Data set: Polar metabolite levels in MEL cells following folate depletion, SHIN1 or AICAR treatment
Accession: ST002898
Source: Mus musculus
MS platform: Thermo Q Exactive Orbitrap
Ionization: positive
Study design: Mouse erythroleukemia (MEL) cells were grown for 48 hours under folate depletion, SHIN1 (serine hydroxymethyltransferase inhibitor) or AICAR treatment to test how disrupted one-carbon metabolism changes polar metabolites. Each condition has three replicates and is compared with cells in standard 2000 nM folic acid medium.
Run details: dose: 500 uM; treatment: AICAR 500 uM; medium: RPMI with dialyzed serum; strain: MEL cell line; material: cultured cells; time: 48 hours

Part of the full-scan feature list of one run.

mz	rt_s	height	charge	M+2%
170.081	463	2.7e5	-	-
468.116	463	2.6e5	1	-
235.039	463	2.6e5	-	-
422.160	464	4.7e5	-	-
153.066	465	9.1e5	-	-
214.083	465	6.0e5	-	-
246.001	465	5.9e5	-	-
254.033	465	5.1e5	-	-
119.034	465	4.0e5	-	-
255.017	465	3.7e5	-	-
813.685	465	3.6e5	-	-
163.006	465	3.5e5	-	-
188.092	465	3.3e5	-	-
272.044	465	2.6e5	-	-
106.086	467	1.6e6	-	-
369.114	467	1.6e6	1	4
144.029	467	1.4e6	-	-
296.098	467	1.1e6	1	-
200.103	467	1.0e6	-	-
374.070	467	1.0e6	1	-
152.048	467	1.0e6	-	-
298.056	467	8.6e5	-	-
234.097	467	7.2e5	-	-
322.077	467	6.8e5	-	-
218.066	467	5.0e5	-	-
330.093	467	4.6e5	1	-
369.213	467	4.2e5	-	-
351.104	467	4.1e5	-	-
327.104	467	4.0e5	-	-
316.066	467	3.9e5	1	-
362.072	467	3.2e5	-	-
311.109	467	3.1e5	-	-
407.094	467	2.7e5	1	-
254.075	467	2.7e5	-	-
292.103	467	2.6e5	-	-
242.030	467	2.5e5	-	-
201.040	470	8.0e5	-	-
209.045	470	3.3e5	-	-
233.113	470	3.0e5	-	-
266.087	471	7.6e5	-	-
390.067	471	2.6e5	1	-
257.027	472	2.3e6	1	-
154.057	472	1.9e6	-	-
252.072	472	1.8e6	1	-
294.082	472	1.4e6	-	-
156.029	472	9.7e5	-	-
235.045	472	4.6e5	-	-
231.050	472	4.1e5	-	-
148.043	472	4.0e5	-	-
235.129	472	3.8e5	-	-
243.061	472	2.8e5	-	-
185.104	472	2.7e5	-	-
318.081	472	2.7e5	-	-
217.035	472	2.5e5	-	-
349.088	474	2.1e6	1	3
332.061	474	1.0e6	1	-
285.083	474	5.6e5	1	-
354.044	474	4.5e5	1	-
239.077	474	2.9e5	-	-
204.098	474	2.9e5	-	-
160.134	474	2.6e5	-	-
186.160	477	6.6e5	-	-
90.032	477	6.3e5	-	-
111.017	477	6.0e5	-	-
153.041	477	4.8e5	-	-
124.087	477	3.3e5	-	-
246.109	477	2.8e5	-	-
123.041	477	2.6e5	-	-
178.059	477	2.6e5	-	-
146.165	479	1.9e6	1	-
236.014	479	7.9e5	-	-
276.196	479	6.0e5	-	-
218.114	479	3.2e5	-	-
302.136	479	3.0e5	-	-
417.210	480	3.3e5	1	-
126.103	481	1.4e6	-	-
205.082	481	1.1e6	-	-
117.066	481	9.2e5	-	-
202.071	481	8.6e5	-	-
261.083	481	7.6e5	-	-
230.114	481	6.7e5	-	-
136.062	481	5.7e5	-	-
244.080	481	5.3e5	-	-
200.056	481	4.4e5	-	-
295.089	481	4.0e5	-	-
158.154	481	3.1e5	-	-
255.098	481	2.9e5	-	-
160.061	481	2.8e5	-	-
299.088	482	2.7e5	-	-
212.056	483	8.9e5	-	-
147.023	483	6.9e5	-	-
317.098	483	6.9e5	1	-
141.030	483	4.5e5	-	-
163.072	483	4.4e5	-	-
236.077	483	4.3e5	-	-
232.043	483	3.0e5	-	-
297.094	483	2.6e5	-	-
155.045	486	1.7e6	-	-
243.098	486	1.6e6	-	-
195.038	486	1.1e6	-	-
380.149	486	9.3e5	1	-
213.124	486	8.4e5	-	-
350.102	486	6.7e5	-	-
229.043	486	6.3e5	-	-
240.108	486	3.7e5	-	-
261.144	486	3.3e5	-	-
260.077	486	2.8e5	-	-
398.131	487	6.6e5	1	-
313.053	487	5.6e5	-	-
366.133	487	4.5e5	-	-
351.104	487	3.4e5	-	-
365.082	487	3.1e5	-	-
287.088	488	1.4e6	1	-
315.082	488	1.1e6	1	-
405.571	488	1.1e6	2	-
259.093	488	6.5e5	1	56
189.051	488	5.3e5	-	-
166.045	488	4.5e5	-	-
172.059	488	4.4e5	-	-
215.055	488	4.1e5	-	-
308.098	488	4.1e5	-	-
246.022	488	3.6e5	-	-
261.120	488	2.9e5	-	-
147.077	490	9.5e5	-	-
218.988	490	4.4e5	-	-
199.624	490	3.5e5	-	-
197.006	490	3.1e5	-	-
262.105	490	2.8e5	-	-
130.159	490	2.7e5	-	-
244.129	493	1.2e6	-	-
171.070	493	1.1e6	-	-
276.066	493	9.0e5	-	-
174.071	493	8.7e5	-	-
442.979	493	8.4e5	1	-
74.024	493	8.2e5	-	-
158.093	493	8.2e5	-	-
194.049	493	7.3e5	-	-
172.074	493	6.9e5	-	-
107.066	493	6.8e5	-	-
78.036	493	6.3e5	-	-
188.035	493	5.0e5	-	-
383.155	493	4.9e5	-	-
173.074	493	4.9e5	-	-
75.026	493	4.9e5	-	-
377.141	493	4.7e5	-	-
279.046	493	4.0e5	-	-
193.083	493	3.9e5	-	-
592.996	493	3.2e5	-	-
172.127	493	2.9e5	-	-
100.112	493	2.8e5	-	-
145.061	493	2.6e5	-	-
225.048	495	1.3e6	-	-
173.067	495	1.2e6	-	-
77.027	495	1.1e6	-	-
236.150	495	5.0e5	-	-
156.039	495	4.7e5	-	-
951.045	495	3.6e5	-	-
256.045	496	2.9e5	-	-
172.076	497	7.4e5	-	-
950.933	497	5.3e5	-	-
203.055	497	3.0e5	-	-
951.268	497	2.6e5	-	-
155.045	499	2.1e6	-	-
347.089	499	1.0e6	1	-
950.822	499	6.6e5	-	-
301.067	499	6.4e5	-	-
352.088	499	5.0e5	-	-
121.040	499	5.0e5	-	-
139.050	499	4.3e5	-	-
365.098	499	4.0e5	1	-
271.056	499	4.0e5	-	-
204.064	499	3.7e5	-	-
252.108	499	3.5e5	-	-
205.046	499	2.7e5	-	-
346.094	499	2.6e5	-	-
234.077	502	2.1e6	1	-
247.129	502	2.0e6	1	-
162.076	502	1.5e6	-	-
232.082	502	1.3e6	1	-
150.076	502	1.1e6	-	-
292.066	502	9.9e5	1	-
279.119	502	9.3e5	1	-
174.076	502	7.9e5	-	-
216.051	502	6.2e5	-	-
203.057	502	4.9e5	-	-
199.072	502	4.5e5	-	-
212.106	502	2.9e5	-	-
134.045	502	2.6e5	-	-
296.098	503	1.8e6	-	-
243.061	504	2.4e6	1	-
204.087	504	2.3e6	-	-
177.088	504	1.3e6	-	-
203.103	504	1.1e6	-	-
168.077	504	1.1e6	-	-
189.037	504	8.7e5	-	-
88.039	504	8.5e5	-	-
321.093	504	5.1e5	1	8
424.122	504	4.9e5	-	-
950.711	504	3.1e5	-	-
132.102	504	2.8e5	-	-
